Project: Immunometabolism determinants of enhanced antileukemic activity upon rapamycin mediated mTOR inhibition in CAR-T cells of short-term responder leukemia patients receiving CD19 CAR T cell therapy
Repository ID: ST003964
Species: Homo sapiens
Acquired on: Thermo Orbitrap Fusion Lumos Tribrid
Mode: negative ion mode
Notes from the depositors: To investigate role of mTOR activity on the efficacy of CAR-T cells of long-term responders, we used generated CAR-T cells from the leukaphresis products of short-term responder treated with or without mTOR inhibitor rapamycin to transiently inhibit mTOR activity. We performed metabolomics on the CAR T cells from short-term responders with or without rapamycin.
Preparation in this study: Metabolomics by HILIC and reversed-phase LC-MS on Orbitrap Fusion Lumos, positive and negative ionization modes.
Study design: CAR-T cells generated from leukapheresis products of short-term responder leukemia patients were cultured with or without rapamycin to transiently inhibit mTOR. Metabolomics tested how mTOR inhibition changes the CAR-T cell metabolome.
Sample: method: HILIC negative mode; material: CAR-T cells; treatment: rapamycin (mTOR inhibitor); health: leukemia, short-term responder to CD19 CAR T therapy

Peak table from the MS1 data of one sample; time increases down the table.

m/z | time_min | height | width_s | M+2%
250.9816 | 8.54 | 7.4e4 | 16 | -
192.9586 | 8.54 | 6.5e4 | 3 | -
216.8537 | 8.54 | 4.6e4 | 3 | -
119.9470 | 8.56 | 1.1e5 | 3 | -
97.9651 | 8.56 | 8.7e4 | 3 | -
171.8887 | 8.56 | 7.1e4 | 2 | -
155.8658 | 8.57 | 6.1e5 | 3 | -
132.9003 | 8.57 | 5.2e5 | 4 | -
170.8333 | 8.57 | 4.0e5 | 4 | -
239.9055 | 8.57 | 2.7e5 | 4 | -
191.0198 | 8.57 | 2.6e5 | 3 | -
160.9356 | 8.57 | 2.3e5 | 5 | -
168.8362 | 8.57 | 2.3e5 | 4 | -
201.8021 | 8.57 | 2.2e5 | 3 | -
172.8306 | 8.57 | 2.2e5 | 4 | -
213.0171 | 8.57 | 2.1e5 | 4 | -
162.8424 | 8.57 | 2.1e5 | 3 | -
164.8392 | 8.57 | 2.0e5 | 3 | -
241.9026 | 8.57 | 1.6e5 | 3 | -
169.8341 | 8.57 | 1.5e5 | 6 | -
173.0042 | 8.57 | 1.5e5 | 9 | -
172.8425 | 8.57 | 1.5e5 | 2 | -
303.0503 | 8.57 | 1.3e5 | 3 | -
174.8396 | 8.57 | 1.2e5 | 2 | -
167.8367 | 8.57 | 1.2e5 | 7 | -
275.0359 | 8.57 | 1.2e5 | 3 | -
154.8688 | 8.57 | 1.1e5 | 3 | -
195.0449 | 8.57 | 1.0e5 | 3 | -
319.0559 | 8.57 | 1.0e5 | 2 | -
108.9020 | 8.57 | 9.7e4 | 3 | -
190.0544 | 8.57 | 8.7e4 | 4 | -
96.9222 | 8.57 | 8.4e4 | 3 | -
138.8901 | 8.57 | 8.4e4 | 4 | -
228.0280 | 8.57 | 8.2e4 | 5 | -
198.0175 | 8.57 | 7.6e4 | 4 | -
371.1049 | 8.57 | 7.6e4 | 3 | -
174.8286 | 8.57 | 7.4e4 | 5 | -
329.1526 | 8.57 | 7.2e4 | 4 | -
156.8659 | 8.57 | 6.8e4 | 3 | -
188.0354 | 8.57 | 6.7e4 | 2 | -
110.8991 | 8.57 | 6.7e4 | 3 | -
188.0929 | 8.57 | 6.2e4 | 2 | -
170.0823 | 8.57 | 5.2e4 | 13 | -
398.1045 | 8.57 | 5.0e4 | 3 | -
238.9129 | 8.57 | 4.9e4 | 9 | -
151.8742 | 8.57 | 4.6e4 | 3 | -
411.1080 | 8.57 | 4.4e4 | 3 | -
128.9993 | 8.58 | 6.2e5 | 3 | -
94.9251 | 8.58 | 4.9e5 | 3 | -
130.9963 | 8.58 | 3.8e5 | 3 | -
144.8697 | 8.58 | 3.0e5 | 3 | -
146.8668 | 8.58 | 2.7e5 | 3 | -
261.8924 | 8.58 | 2.2e5 | 3 | -
227.0232 | 8.58 | 2.0e5 | 3 | -
263.8894 | 8.58 | 1.4e5 | 3 | -
166.8355 | 8.58 | 1.1e5 | 3 | -
297.8692 | 8.58 | 9.9e4 | 3 | -
299.8661 | 8.58 | 9.8e4 | 3 | -
148.8638 | 8.58 | 8.9e4 | 3 | -
171.8315 | 8.58 | 7.5e4 | 6 | -
211.0012 | 8.58 | 6.4e4 | 5 | -
219.8553 | 8.58 | 5.8e4 | 3 | -
221.8524 | 8.58 | 4.6e4 | 3 | -
181.0507 | 8.58 | 4.5e4 | 5 | -
259.8161 | 8.59 | 4.3e5 | 4 | -
96.9697 | 8.59 | 2.1e5 | 3 | -
219.8454 | 8.59 | 1.3e5 | 6 | -
116.0100 | 8.59 | 9.8e4 | 9 | -
256.8221 | 8.59 | 9.1e4 | 3 | -
78.9591 | 8.59 | 8.5e4 | 3 | -
253.8269 | 8.59 | 8.1e4 | 4 | -
258.8190 | 8.59 | 7.3e4 | 4 | -
261.8131 | 8.59 | 5.3e4 | 4 | -
210.9309 | 8.60 | 9.6e4 | 4 | -
221.8425 | 8.60 | 7.8e4 | 6 | -
175.0013 | 8.60 | 5.1e4 | 9 | -
213.8798 | 8.60 | 7.6e4 | 7 | -
176.0387 | 8.63 | 5.2e4 | 3 | -
174.9643 | 8.64 | 6.4e4 | 13 | -
180.8596 | 8.64 | 5.3e4 | 27 | -
158.9101 | 8.65 | 4.6e5 | 4 | -
108.9198 | 8.65 | 4.6e4 | 5 | -
130.9574 | 8.66 | 9.5e4 | 20 | -
198.9544 | 8.66 | 5.5e4 | 10 | -
89.9697 | 8.68 | 2.0e5 | 7 | -
125.9464 | 8.70 | 1.0e5 | 8 | -
301.9826 | 8.73 | 5.8e4 | 10 | -
125.9464 | 8.74 | 1.3e5 | 3 | -
106.9228 | 8.74 | 8.1e4 | 9 | -
329.4829 | 8.75 | 5.1e4 | 9 | -
328.4844 | 8.75 | 4.5e4 | 9 | -
193.9791 | 8.76 | 1.6e5 | 11 | -
123.9493 | 8.76 | 1.3e5 | 13 | -
197.9732 | 8.76 | 1.1e5 | 11 | -
94.9906 | 8.76 | 7.9e4 | 5 | -
248.9794 | 8.76 | 6.1e4 | 10 | -
303.9797 | 8.76 | 4.8e4 | 10 | -
462.9898 | 8.76 | 4.5e4 | 11 | -
356.9830 | 8.76 | 4.3e4 | 10 | -
87.9727 | 8.77 | 4.4e5 | 13 | -
